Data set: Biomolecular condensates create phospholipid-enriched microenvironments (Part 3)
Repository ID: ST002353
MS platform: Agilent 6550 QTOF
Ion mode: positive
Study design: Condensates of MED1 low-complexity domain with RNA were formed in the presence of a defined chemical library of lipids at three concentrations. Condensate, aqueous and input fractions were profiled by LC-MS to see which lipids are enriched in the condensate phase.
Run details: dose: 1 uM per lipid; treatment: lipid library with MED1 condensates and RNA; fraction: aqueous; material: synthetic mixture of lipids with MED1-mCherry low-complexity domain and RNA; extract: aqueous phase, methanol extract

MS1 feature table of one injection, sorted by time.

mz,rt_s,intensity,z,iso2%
323.185,533,1.7e4,-,-
444.225,533,1.0e4,-,-
185.116,533,1.0e4,-,-
329.258,533,7.8e3,-,-
458.240,533,6.6e3,-,-
369.335,533,5.8e3,-,-
411.228,533,5.8e3,-,-
230.065,533,5.3e3,-,-
102.091,534,2.0e4,-,-
309.172,534,1.9e4,-,-
205.159,534,1.3e4,-,-
235.130,534,1.1e4,-,-
265.215,534,7.8e3,-,-
194.080,534,6.5e3,-,-
227.067,534,5.5e3,-,-
337.063,534,5.5e3,-,-
139.111,534,5.0e3,-,-
371.004,535,7.3e3,-,-
336.329,535,6.2e3,-,-
353.304,535,5.6e3,-,-
363.228,535,5.5e3,-,-
226.189,536,1.9e4,-,-
287.230,536,1.2e4,-,-
922.010,536,1.0e4,-,-
355.232,536,6.9e3,-,-
299.258,537,1.4e4,-,-
114.065,537,1.3e4,-,-
167.081,537,8.5e3,-,-
42.032,537,7.5e3,-,-
194.111,537,6.8e3,-,-
280.255,537,5.9e3,-,-
344.283,537,5.5e3,-,-
207.099,537,5.1e3,-,-
219.100,538,3.3e4,-,-
120.065,538,2.6e4,-,-
154.086,538,2.4e4,-,-
309.205,538,1.6e4,-,-
285.207,538,1.5e4,-,-
243.195,538,1.1e4,-,-
359.184,538,9.8e3,-,-
341.273,538,9.7e3,-,-
412.235,538,8.1e3,-,-
258.208,538,6.3e3,-,-
316.249,538,6.1e3,-,-
204.120,538,6.1e3,-,-
250.223,538,6.0e3,-,-
430.248,538,5.6e3,-,-
396.241,538,5.2e3,-,-
306.205,538,5.1e3,-,-
137.061,538,4.9e3,-,-
397.339,538,4.8e3,-,-
104.070,539,8.5e3,-,-
251.129,539,8.1e3,-,-
210.155,539,6.2e3,-,-
385.305,539,6.0e3,-,-
214.121,539,5.9e3,-,-
374.364,539,5.7e3,-,-
61.039,539,5.0e3,-,-
247.171,539,4.6e3,-,-
376.993,540,1.1e4,-,-
227.128,540,7.9e3,-,-
337.210,540,6.6e3,-,-
378.991,540,6.5e3,-,-
166.090,540,6.3e3,-,-
647.102,540,6.3e3,-,-
474.961,540,5.9e3,-,-
813.574,540,5.9e3,2,-
399.321,540,5.7e3,-,-
290.253,540,5.1e3,-,-
370.333,540,4.9e3,-,-
255.123,541,2.9e4,-,-
740.464,541,1.7e4,1,-
86.060,541,1.7e4,-,-
335.147,541,1.3e4,-,-
348.187,541,1.2e4,-,-
713.012,541,1.2e4,-,-
452.519,541,1.1e4,-,-
213.088,541,9.8e3,-,-
709.018,541,9.7e3,-,-
474.269,541,9.5e3,-,-
365.244,541,8.3e3,-,-
280.162,541,7.5e3,-,-
329.239,541,7.1e3,-,-
213.112,541,7.0e3,-,-
379.250,541,6.1e3,-,-
256.233,541,6.0e3,-,-
399.250,541,5.8e3,-,-
365.134,541,5.7e3,-,-
337.233,541,5.6e3,-,-
323.294,541,5.3e3,-,-
248.091,541,5.2e3,-,-
151.086,541,5.1e3,-,-
272.189,541,5.0e3,-,-
171.110,541,4.9e3,-,-
364.099,542,2.0e4,-,-
235.170,542,1.9e4,-,-
267.124,542,1.4e4,-,-
489.133,542,1.2e4,-,-
711.013,542,9.5e3,-,-
194.117,542,7.6e3,-,-
286.240,542,6.9e3,-,-
147.077,542,6.3e3,-,-
459.270,542,6.2e3,-,-
178.107,542,6.0e3,-,-
309.124,542,5.8e3,-,-
278.257,542,5.8e3,-,-
274.198,542,5.3e3,-,-
97.064,542,5.2e3,-,-
241.147,542,5.0e3,-,-
358.298,542,4.9e3,-,-
385.333,542,4.8e3,-,-
253.044,543,1.9e4,-,-
235.059,543,1.7e4,-,-
150.076,543,1.7e4,-,-
334.172,543,1.4e4,-,-
289.115,543,1.0e4,-,-
299.162,543,8.9e3,-,-
195.104,543,7.7e3,-,-
285.135,543,6.3e3,-,-
347.332,543,5.6e3,-,-
193.123,543,5.4e3,-,-
411.355,543,4.9e3,-,-
328.255,543,4.6e3,-,-
319.223,543,4.5e3,-,-
276.192,544,1.3e4,-,-
188.075,544,1.1e4,-,-
314.267,544,8.4e3,-,-
402.237,544,8.3e3,-,-
369.305,544,7.3e3,-,-
289.141,544,7.3e3,-,-
234.186,544,6.9e3,-,-
413.271,544,6.3e3,-,-
247.205,544,5.9e3,-,-
183.138,544,4.6e3,-,-
353.233,545,2.3e4,-,-
313.195,545,1.9e4,-,-
229.144,545,1.1e4,-,-
301.239,545,1.0e4,-,-
301.213,545,9.9e3,-,-
343.227,545,9.5e3,-,-
275.255,545,8.6e3,-,-
707.018,545,7.3e3,-,-
180.101,545,6.7e3,-,-
202.144,545,6.5e3,-,-
367.224,545,6.1e3,-,-
171.105,545,6.0e3,-,-
383.351,545,5.3e3,-,-
346.259,545,4.7e3,-,-
197.154,546,1.8e4,-,-
703.022,546,1.4e4,1,80
258.242,546,7.7e3,-,-
228.162,546,7.4e3,-,-
339.338,546,7.0e3,-,-
221.189,546,7.0e3,-,-
288.217,546,5.5e3,-,-
331.300,546,5.2e3,-,-
346.333,547,1.1e4,-,-
324.138,547,7.9e3,-,-
339.229,547,7.4e3,-,-
575.550,547,7.4e3,-,-
400.109,547,5.2e3,-,-
291.194,547,5.0e3,-,-
356.319,547,4.3e3,-,-
111.053,548,1.7e4,-,-
412.279,548,1.2e4,-,-
643.106,548,5.9e3,-,-
353.012,549,3.3e4,-,-
125.071,549,2.3e4,-,-
224.129,549,2.3e4,-,-
701.022,549,1.7e4,1,-
355.290,549,1.0e4,-,-
357.272,549,7.8e3,-,-
199.100,549,6.8e3,-,-
339.342,549,6.7e3,-,-
245.183,549,6.5e3,-,-
458.472,549,6.4e3,-,-
794.996,549,6.2e3,-,-
179.108,549,6.0e3,-,-
238.152,550,3.8e4,-,-
399.107,550,2.3e4,-,-
139.087,550,2.0e4,-,-
252.171,550,1.6e4,-,-
641.109,550,1.3e4,-,-
1047.036,550,1.1e4,1,57
561.533,550,7.2e3,-,-
523.024,550,7.1e3,-,-
525.021,550,5.8e3,-,-
796.992,550,5.7e3,-,-
372.317,550,5.7e3,-,-
207.138,550,5.3e3,-,-
332.243,550,5.0e3,-,-
720.012,550,4.5e3,-,-
276.234,550,4.2e3,-,-
384.258,551,1.9e4,-,-
370.254,551,1.6e4,-,-
559.520,551,1.5e4,1,-
221.147,551,1.4e4,-,-
524.022,551,8.2e3,-,-
273.209,551,7.6e3,-,-
573.536,551,7.2e3,-,-
